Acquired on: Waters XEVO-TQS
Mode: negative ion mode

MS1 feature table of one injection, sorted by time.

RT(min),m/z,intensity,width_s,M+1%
6.22,269.125,1.5e6,27,-
6.22,221.034,1.5e6,20,-
6.22,235.058,1.4e6,55,-
6.22,170.765,1.4e6,29,-
6.22,162.568,1.1e6,14,-
6.25,61.573,1.5e6,37,-
6.25,225.197,1.2e6,18,-
6.25,287.246,1.1e6,29,-
6.25,305.303,9.9e5,12,-
6.29,162.696,1.4e6,22,-
6.29,247.161,1.0e6,12,-
6.32,233.009,1.4e6,29,-
6.32,236.979,1.2e6,22,-
6.32,234.482,1.1e6,14,-
6.32,286.606,8.9e5,20,-
6.36,218.601,1.5e6,22,-
6.36,61.765,1.3e6,16,-
6.36,157.317,1.0e6,24,-
6.39,61.637,1.4e6,43,-
6.39,61.957,1.1e6,14,-
6.39,76.880,9.8e5,20,-
6.42,241.398,1.3e6,14,-
6.42,216.424,1.3e6,16,-
6.42,134.967,1.1e6,24,-
6.42,269.381,1.0e6,20,-
6.46,263.426,1.4e6,16,-
6.46,174.735,1.2e6,16,-
6.46,281.163,1.1e6,18,-
6.46,224.620,6.9e5,12,-
6.49,59.395,1.4e6,14,-
6.49,95.260,1.2e6,33,-
6.49,162.440,9.8e5,16,-
6.49,219.690,9.3e5,12,-
6.49,286.478,9.2e5,16,-
6.53,59.715,1.4e6,20,-
6.53,171.213,1.2e6,24,-
6.53,98.398,1.1e6,20,-
6.53,227.310,7.8e5,24,-
6.56,240.950,1.5e6,41,-
6.56,239.221,1.2e6,29,-
6.56,239.157,1.2e6,47,-
6.56,220.970,1.1e6,14,-
6.59,236.531,1.3e6,27,-
6.59,241.334,1.2e6,14,-
6.59,156.740,9.4e5,16,-
6.63,224.813,1.5e6,41,-
6.63,293.009,1.4e6,39,-
6.63,268.676,1.2e6,16,-
6.66,62.085,1.5e6,10,-
6.66,286.670,1.5e6,39,-
6.66,295.186,1.0e6,12,-
6.66,242.678,7.7e5,18,-
6.70,61.765,1.5e6,35,-
6.70,247.033,1.1e6,20,-
6.70,262.401,1.0e6,14,-
6.70,99.295,9.8e5,14,-
6.73,156.996,1.6e6,39,-
6.73,305.239,1.1e6,14,-
6.76,304.855,1.5e6,10,-
6.76,304.791,1.4e6,24,-
6.76,219.946,1.4e6,33,-
6.76,96.861,1.3e6,27,-
6.76,170.829,1.1e6,43,-
6.80,113.064,1.5e6,43,-
6.80,226.926,1.3e6,27,-
6.80,220.458,1.2e6,18,-
6.80,170.701,1.2e6,35,-
6.83,270.982,1.6e6,43,-
6.83,227.054,1.4e6,24,-
6.83,324.961,1.1e6,16,-
6.83,256.574,1.1e6,18,-
6.83,197.085,1.0e6,18,-
6.87,112.616,1.3e6,37,-
6.87,253.244,1.2e6,33,-
6.87,280.843,1.2e6,24,-
6.87,220.394,1.2e6,45,-
6.87,220.074,1.1e6,20,-
6.87,246.905,9.9e5,12,-
6.87,119.084,9.7e5,24,-
6.87,256.190,9.6e5,22,-
6.90,199.006,1.2e6,24,-
6.93,163.016,1.5e6,20,-
6.93,61.829,1.5e6,24,-
6.93,271.110,1.3e6,16,-
6.93,198.686,1.3e6,12,-
6.93,234.738,1.2e6,24,-
6.93,199.198,1.1e6,16,-
6.93,253.116,1.0e6,22,-
6.93,220.842,9.8e5,24,-
6.93,169.740,9.2e5,20,-
7.00,322.976,1.1e6,16,-
7.04,246.649,1.1e6,22,-
7.04,112.872,8.5e5,14,-
7.04,198.878,7.0e5,20,-
7.07,96.925,1.4e6,20,-
7.07,283.404,1.4e6,29,-
7.07,141.371,1.3e6,29,-
7.07,236.851,1.2e6,14,-
7.07,253.308,1.1e6,18,-
7.07,293.009,9.4e5,18,-
7.10,227.182,1.5e6,20,-
7.10,281.099,1.5e6,24,-
7.10,241.398,1.3e6,16,-
7.10,100.832,1.3e6,22,-
7.10,157.125,1.1e6,29,-
7.14,325.473,1.5e6,16,-
7.14,305.047,1.2e6,31,-
7.17,268.548,1.3e6,16,-
7.21,118.764,1.4e6,20,-
7.21,101.152,1.4e6,12,-
7.21,260.928,1.2e6,16,-
7.24,234.610,1.4e6,24,-
7.24,156.932,1.4e6,45,-
7.27,219.562,1.6e6,14,-
7.27,177.041,1.1e6,14,-
7.31,232.689,1.4e6,14,-
7.31,325.025,1.3e6,55,-
7.31,186.775,1.2e6,14,-
7.31,162.824,1.2e6,20,-
7.31,323.168,9.4e5,14,-
7.34,224.620,1.3e6,24,-
7.38,199.006,1.4e6,22,-
7.38,119.020,1.4e6,31,-
7.38,171.085,1.4e6,39,-
7.38,305.175,1.4e6,18,-
7.38,154.691,1.3e6,33,-
7.38,241.270,1.3e6,16,-
7.38,263.490,1.3e6,18,-
7.38,100.832,1.2e6,14,-
7.38,157.381,9.4e5,20,-
7.41,305.367,1.4e6,29,-
7.41,324.769,1.3e6,22,-
7.41,61.765,1.1e6,10,-
7.41,198.878,1.0e6,12,-
7.44,237.235,1.5e6,22,-
7.44,213.478,1.5e6,18,-
7.44,240.950,1.4e6,22,-
7.44,233.137,1.4e6,73,-
7.44,219.882,1.4e6,18,-
7.44,268.484,1.3e6,12,-
7.44,233.585,1.3e6,12,-
7.48,154.755,1.2e6,14,-
7.48,243.127,1.1e6,29,-
7.48,101.088,1.0e6,18,-
7.51,253.116,1.1e6,16,-
7.55,232.817,1.5e6,33,-
7.55,286.670,1.3e6,14,-
7.55,59.844,1.3e6,35,-
7.55,236.851,1.3e6,22,-
7.55,98.398,1.1e6,14,-
7.55,173.198,1.1e6,12,-
7.58,171.149,1.3e6,20,-
7.58,306.968,1.3e6,14,-
7.58,281.163,1.2e6,12,-
7.58,94.556,1.1e6,20,-
7.58,284.877,1.1e6,14,-
7.61,61.957,1.5e6,49,-
7.61,281.035,1.3e6,12,-
7.65,163.208,1.3e6,29,-
7.65,162.952,1.2e6,27,-
7.65,172.622,1.0e6,20,-
7.65,288.655,1.0e6,20,-
7.68,294.546,1.3e6,16,-
7.68,219.690,1.3e6,22,-
7.68,201.183,1.1e6,14,-
7.72,270.790,1.4e6,20,-
7.75,60.036,1.3e6,18,-
7.75,116.779,1.0e6,18,-
7.78,253.052,1.4e6,12,-
7.78,171.021,1.4e6,16,-
7.78,253.308,1.2e6,16,-
7.78,271.174,1.1e6,12,-
7.82,249.274,1.3e6,31,-
7.85,60.100,1.5e6,10,-
7.85,68.874,1.2e6,20,-
7.85,225.709,1.1e6,24,-
7.89,198.878,1.5e6,12,-
7.89,61.957,1.3e6,33,-
7.89,234.226,1.3e6,24,-
7.92,322.720,1.5e6,12,-
7.92,307.160,1.2e6,8,-
7.92,100.832,1.1e6,20,-
7.95,288.591,1.4e6,20,-
7.95,95.004,1.3e6,18,-
7.95,242.743,1.2e6,18,-
7.95,59.972,1.1e6,16,-
7.95,198.942,1.1e6,10,-
7.99,339.176,1.5e6,24,-
7.99,220.522,1.4e6,27,-
8.02,234.546,1.5e6,33,-
8.02,280.715,1.5e6,18,-
8.02,220.202,1.4e6,12,-
8.05,242.678,1.5e6,27,-
8.05,119.148,1.2e6,18,-
8.05,340.905,1.2e6,18,-
8.05,200.799,1.1e6,10,-
8.09,323.296,1.3e6,12,-
8.12,172.878,1.5e6,14,-
8.12,94.748,1.4e6,20,-
8.12,285.453,1.3e6,27,-
8.16,260.928,1.5e6,12,-
8.16,306.584,1.4e6,22,-
8.16,322.912,1.3e6,20,-
8.22,312.795,1.5e6,16,-
8.22,287.438,1.4e6,24,-
8.22,236.595,1.1e6,16,-
8.26,94.812,1.6e6,16,-
8.26,323.168,1.5e6,14,-
8.26,234.674,1.5e6,14,-
8.26,338.792,1.0e6,16,-
8.33,298.836,1.6e6,20,-
8.33,325.025,1.5e6,33,-
8.33,236.723,1.5e6,22,-
8.33,233.649,1.4e6,14,-
8.33,296.979,1.3e6,18,-
8.36,313.115,1.5e6,29,-
8.36,459.165,1.2e6,20,-
8.43,219.882,1.5e6,20,-
8.46,112.488,1.5e6,61,-
8.46,186.775,1.5e6,22,-
8.50,307.032,1.5e6,16,-
8.50,61.829,1.5e6,22,-
8.50,233.201,1.4e6,45,-
8.53,173.262,1.3e6,18,-
8.56,306.648,1.5e6,14,-
8.56,226.862,1.3e6,20,-
8.60,252.988,1.3e6,18,-
8.63,252.860,1.5e6,16,-
8.63,176.977,1.4e6,22,-
8.63,229.039,1.4e6,14,-
8.63,340.713,1.4e6,20,-
8.70,256.062,1.5e6,16,-
8.77,95.068,1.4e6,20,-
8.87,312.795,1.5e6,24,-
8.97,236.019,1.5e6,20,-
8.97,220.202,1.5e6,43,-
9.01,253.052,1.5e6,37,-
9.07,230.704,1.4e6,18,-
9.18,232.817,1.5e6,22,-
9.21,267.012,1.4e6,16,-
9.21,247.033,1.3e6,14,-
9.28,201.055,1.4e6,10,-
9.31,156.740,1.6e6,24,-
9.31,326.626,1.4e6,20,-
9.31,142.972,1.3e6,18,-
9.35,241.206,1.6e6,10,-
9.38,326.818,1.4e6,14,-
9.41,171.213,1.5e6,31,-
9.45,376.442,1.5e6,27,-
9.45,184.981,1.4e6,16,-
9.45,113.000,1.4e6,18,-
9.45,187.351,1.4e6,22,-
9.48,336.807,1.4e6,14,-
9.48,228.463,1.4e6,10,-
9.52,234.802,1.3e6,12,-
9.58,94.620,1.5e6,18,-
9.58,200.735,1.4e6,20,-
9.65,330.916,1.4e6,20,-
9.65,200.927,1.2e6,10,-
9.65,285.197,1.2e6,14,-
9.69,326.690,1.3e6,22,-
9.75,198.878,1.5e6,31,-
